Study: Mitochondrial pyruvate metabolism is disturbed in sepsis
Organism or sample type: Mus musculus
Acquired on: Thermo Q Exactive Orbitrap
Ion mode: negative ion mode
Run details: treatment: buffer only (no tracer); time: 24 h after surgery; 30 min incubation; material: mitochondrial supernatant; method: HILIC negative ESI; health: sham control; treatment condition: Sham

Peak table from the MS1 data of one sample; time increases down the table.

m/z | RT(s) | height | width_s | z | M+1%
259.181 | 1591 | 5.5e5 | 14 | - | -
370.167 | 1591 | 5.4e5 | 12 | - | -
251.152 | 1591 | 4.7e5 | 20 | - | -
421.269 | 1591 | 3.9e5 | 12 | - | -
410.253 | 1591 | 3.3e5 | 19 | - | -
411.249 | 1591 | 3.1e5 | 34 | - | -
171.150 | 1591 | 3.1e5 | 5 | - | -
509.359 | 1592 | 2.4e6 | 17 | 1 | 35
413.337 | 1592 | 1.3e6 | 17 | 1 | 26
236.165 | 1592 | 9.7e5 | 32 | - | -
314.232 | 1592 | 8.7e5 | 47 | - | -
200.148 | 1592 | 8.2e5 | 17 | - | -
367.222 | 1592 | 4.0e5 | 101 | - | -
307.173 | 1592 | 3.8e5 | 13 | - | -
171.122 | 1592 | 3.1e5 | 9 | - | -
372.249 | 1592 | 3.0e5 | 11 | - | -
439.353 | 1592 | 9.3e5 | 44 | - | -
388.316 | 1592 | 5.8e5 | 10 | - | -
391.258 | 1592 | 5.1e5 | 15 | - | -
395.326 | 1592 | 4.6e5 | 14 | - | -
455.275 | 1592 | 4.2e5 | 12 | - | -
499.374 | 1592 | 4.0e5 | 7 | - | -
353.315 | 1592 | 3.7e5 | 9 | - | -
318.182 | 1593 | 3.7e6 | 22 | - | -
238.181 | 1593 | 9.9e5 | 33 | - | -
253.167 | 1593 | 7.9e5 | 16 | - | -
359.289 | 1593 | 5.0e5 | 14 | - | -
414.369 | 1593 | 4.5e5 | 21 | - | -
305.162 | 1593 | 4.4e5 | 15 | - | -
118.927 | 1593 | 3.7e5 | 6 | - | -
507.344 | 1593 | 3.2e5 | 6 | - | -
333.253 | 1593 | 3.1e5 | 6 | - | -
384.310 | 1593 | 3.0e5 | 5 | - | -
199.145 | 1593 | 7.9e6 | 15 | - | -
269.186 | 1593 | 6.1e6 | 16 | 1 | 14
113.022 | 1593 | 2.8e6 | 38 | - | -
181.009 | 1593 | 1.5e6 | 21 | - | -
117.919 | 1593 | 1.3e6 | 172 | - | -
238.217 | 1593 | 7.3e5 | 11 | - | -
183.027 | 1593 | 5.3e5 | 31 | - | -
241.155 | 1593 | 4.2e5 | 14 | - | -
324.180 | 1593 | 3.9e5 | 39 | - | -
157.012 | 1593 | 3.6e5 | 11 | - | -
405.274 | 1593 | 3.2e5 | 24 | - | -
379.331 | 1594 | 8.9e5 | 11 | - | -
99.006 | 1594 | 8.2e5 | 35 | - | -
412.269 | 1594 | 5.2e5 | 36 | - | -
377.243 | 1594 | 4.4e5 | 18 | - | -
158.127 | 1594 | 4.0e5 | 11 | - | -
357.209 | 1594 | 3.6e5 | 18 | - | -
328.211 | 1595 | 4.3e6 | 33 | 1 | 19
308.146 | 1595 | 1.6e6 | 37 | - | -
320.179 | 1595 | 1.2e6 | 17 | - | -
370.222 | 1595 | 1.1e6 | 35 | - | -
329.206 | 1595 | 1.0e6 | 19 | - | -
325.200 | 1595 | 9.7e5 | 15 | - | -
303.003 | 1595 | 4.9e5 | 11 | - | -
133.924 | 1595 | 4.4e5 | 166 | - | -
127.996 | 1595 | 3.2e5 | 11 | - | -
169.048 | 1595 | 2.9e6 | 26 | - | -
263.011 | 1595 | 2.3e6 | 13 | - | -
316.247 | 1595 | 1.5e6 | 15 | - | -
387.024 | 1595 | 1.4e6 | 9 | - | -
277.027 | 1595 | 7.0e5 | 13 | - | -
291.006 | 1595 | 6.8e5 | 10 | - | -
435.247 | 1595 | 5.7e5 | 14 | - | -
390.149 | 1595 | 4.7e5 | 17 | - | -
267.207 | 1595 | 3.5e5 | 17 | - | -
223.019 | 1596 | 1.1e7 | 18 | 1 | 7
305.022 | 1596 | 5.0e6 | 10 | 1 | 9
256.227 | 1596 | 8.1e5 | 17 | - | -
313.248 | 1596 | 7.4e5 | 20 | - | -
185.043 | 1596 | 7.3e5 | 38 | - | -
636.459 | 1596 | 6.8e5 | 13 | - | -
282.198 | 1596 | 6.2e5 | 20 | - | -
235.017 | 1596 | 4.9e5 | 12 | - | -
319.214 | 1596 | 4.7e5 | 27 | - | -
102.932 | 1596 | 3.6e5 | 96 | - | -
241.105 | 1596 | 3.5e5 | 8 | - | -
427.018 | 1596 | 3.2e5 | 2 | - | -
293.222 | 1596 | 3.1e5 | 33 | - | -
213.074 | 1596 | 3.0e5 | 4 | - | -
276.159 | 1596 | 8.8e6 | 13 | - | -
345.013 | 1596 | 1.3e6 | 9 | - | -
209.004 | 1596 | 1.0e6 | 16 | - | -
380.254 | 1596 | 9.4e5 | 18 | - | -
702.516 | 1596 | 6.7e5 | 11 | - | -
246.980 | 1596 | 5.9e5 | 18 | - | -
298.162 | 1596 | 4.2e5 | 9 | - | -
98.025 | 1596 | 3.3e5 | 5 | - | -
251.050 | 1597 | 7.1e5 | 17 | - | -
350.270 | 1597 | 6.3e5 | 14 | - | -
393.274 | 1597 | 5.7e5 | 31 | - | -
631.481 | 1597 | 5.2e5 | 12 | - | -
439.280 | 1597 | 3.1e5 | 6 | - | -
127.001 | 1597 | 5.2e6 | 29 | - | -
697.537 | 1597 | 3.0e6 | 12 | - | -
169.012 | 1597 | 7.9e5 | 33 | - | -
316.167 | 1597 | 5.6e5 | 19 | - | -
358.161 | 1597 | 4.1e5 | 10 | - | -
430.268 | 1597 | 3.5e5 | 9 | - | -
373.269 | 1598 | 1.3e6 | 22 | - | -
328.222 | 1598 | 1.1e6 | 17 | - | -
480.216 | 1598 | 6.2e5 | 14 | - | -
344.233 | 1598 | 5.5e5 | 2 | - | -
340.247 | 1598 | 3.9e5 | 20 | - | -
283.201 | 1598 | 3.7e5 | 32 | - | -
277.163 | 1599 | 1.4e6 | 13 | - | -
241.191 | 1599 | 7.3e5 | 19 | - | -
285.189 | 1599 | 3.9e5 | 15 | - | -
411.260 | 1599 | 3.6e5 | 5 | - | -
176.144 | 1599 | 3.6e5 | 10 | - | -
319.201 | 1599 | 3.5e5 | 11 | - | -
156.991 | 1599 | 3.4e5 | 9 | - | -
208.134 | 1600 | 2.9e6 | 26 | 1 | 14
131.944 | 1600 | 2.6e6 | 209 | - | -
698.541 | 1600 | 1.3e6 | 13 | 1 | 30
319.186 | 1600 | 6.7e5 | 22 | - | -
630.468 | 1600 | 5.3e5 | 13 | - | -
576.421 | 1600 | 5.2e5 | 19 | - | -
413.264 | 1600 | 5.2e5 | 115 | - | -
382.222 | 1600 | 4.9e5 | 161 | - | -
703.520 | 1600 | 3.8e5 | 5 | - | -
401.328 | 1600 | 3.6e5 | 12 | - | -
563.407 | 1600 | 3.6e5 | 11 | - | -
308.221 | 1600 | 3.0e5 | 7 | - | -
355.258 | 1600 | 4.4e6 | 44 | - | -
259.136 | 1600 | 6.6e5 | 17 | - | -
321.253 | 1600 | 5.8e5 | 25 | - | -
344.233 | 1600 | 4.7e5 | 10 | - | -
257.194 | 1600 | 3.9e5 | 13 | - | -
232.170 | 1600 | 3.7e5 | 10 | - | -
386.237 | 1600 | 3.5e5 | 10 | - | -
285.217 | 1600 | 3.4e5 | 13 | - | -
451.280 | 1600 | 3.2e5 | 19 | - | -
327.263 | 1600 | 3.0e5 | 4 | - | -
320.221 | 1601 | 9.1e5 | 36 | - | -
350.195 | 1601 | 4.7e5 | 101 | - | -
349.267 | 1601 | 6.0e6 | 16 | - | -
116.921 | 1601 | 4.7e6 | 259 | 1 | 8
227.165 | 1601 | 1.5e6 | 14 | - | -
575.418 | 1601 | 1.4e6 | 18 | - | -
629.464 | 1601 | 1.1e6 | 12 | - | -
398.253 | 1601 | 6.0e5 | 47 | - | -
595.505 | 1601 | 5.1e5 | 14 | - | -
307.201 | 1601 | 3.4e5 | 13 | - | -
71.050 | 1601 | 3.0e5 | 8 | - | -
306.206 | 1602 | 5.5e6 | 13 | 1 | 19
99.926 | 1602 | 3.8e6 | 257 | - | -
256.191 | 1602 | 2.6e6 | 15 | - | -
300.216 | 1602 | 2.3e6 | 24 | 1 | 20
356.261 | 1602 | 1.0e6 | 18 | - | -
356.242 | 1602 | 7.5e5 | 33 | - | -
98.939 | 1602 | 7.2e5 | 161 | - | -
384.240 | 1602 | 7.2e5 | 11 | - | -
423.321 | 1602 | 6.5e5 | 23 | - | -
436.280 | 1603 | 4.1e5 | 13 | - | -
100.926 | 1603 | 4.0e5 | 78 | - | -
380.206 | 1603 | 3.5e5 | 86 | - | -
313.219 | 1603 | 3.2e5 | 20 | - | -
101.934 | 1604 | 1.5e6 | 158 | - | -
152.108 | 1604 | 3.1e5 | 11 | - | -
128.108 | 1604 | 2.3e6 | 22 | - | -
113.926 | 1604 | 2.1e6 | 202 | - | -
409.269 | 1604 | 1.0e6 | 16 | - | -
223.157 | 1604 | 3.5e5 | 12 | - | -
222.149 | 1605 | 2.1e6 | 24 | 1 | 14
201.025 | 1605 | 3.3e5 | 33 | - | -
368.206 | 1605 | 3.3e5 | 24 | - | -
118.927 | 1605 | 3.2e5 | 3 | - | -
281.186 | 1605 | 3.1e5 | 15 | - | -
266.211 | 1605 | 4.9e6 | 19 | 1 | 19
352.211 | 1605 | 6.1e5 | 118 | - | -
279.178 | 1606 | 3.1e5 | 3 | - | -
356.206 | 1607 | 2.5e6 | 19 | 1 | 21
411.248 | 1607 | 3.1e5 | 34 | - | -
394.292 | 1607 | 5.8e5 | 20 | - | -
331.222 | 1607 | 3.8e5 | 14 | - | -
200.165 | 1608 | 2.0e6 | 25 | - | -
260.186 | 1608 | 1.0e6 | 21 | - | -
334.177 | 1608 | 7.5e5 | 22 | - | -
525.354 | 1608 | 5.3e5 | 28 | - | -
358.221 | 1608 | 2.6e6 | 38 | 1 | 24
324.216 | 1608 | 1.2e6 | 48 | 1 | 23
299.204 | 1608 | 1.2e6 | 43 | - | -
302.188 | 1608 | 7.7e5 | 19 | - | -
374.217 | 1608 | 4.1e5 | 29 | - | -
171.150 | 1608 | 3.5e5 | 15 | - | -
226.108 | 1608 | 3.0e5 | 15 | - | -
326.232 | 1609 | 8.4e6 | 25 | - | -
373.232 | 1609 | 4.9e5 | 56 | - | -
342.299 | 1609 | 4.5e6 | 23 | 1 | 21
132.923 | 1609 | 3.9e6 | 202 | - | -
282.225 | 1609 | 2.2e6 | 20 | - | -
317.198 | 1609 | 1.3e6 | 18 | - | -
319.195 | 1609 | 5.0e5 | 17 | - | -
377.274 | 1609 | 4.1e5 | 13 | - | -
211.181 | 1609 | 4.0e5 | 17 | - | -
469.291 | 1609 | 3.1e5 | 12 | - | -
393.238 | 1609 | 3.1e5 | 19 | - | -
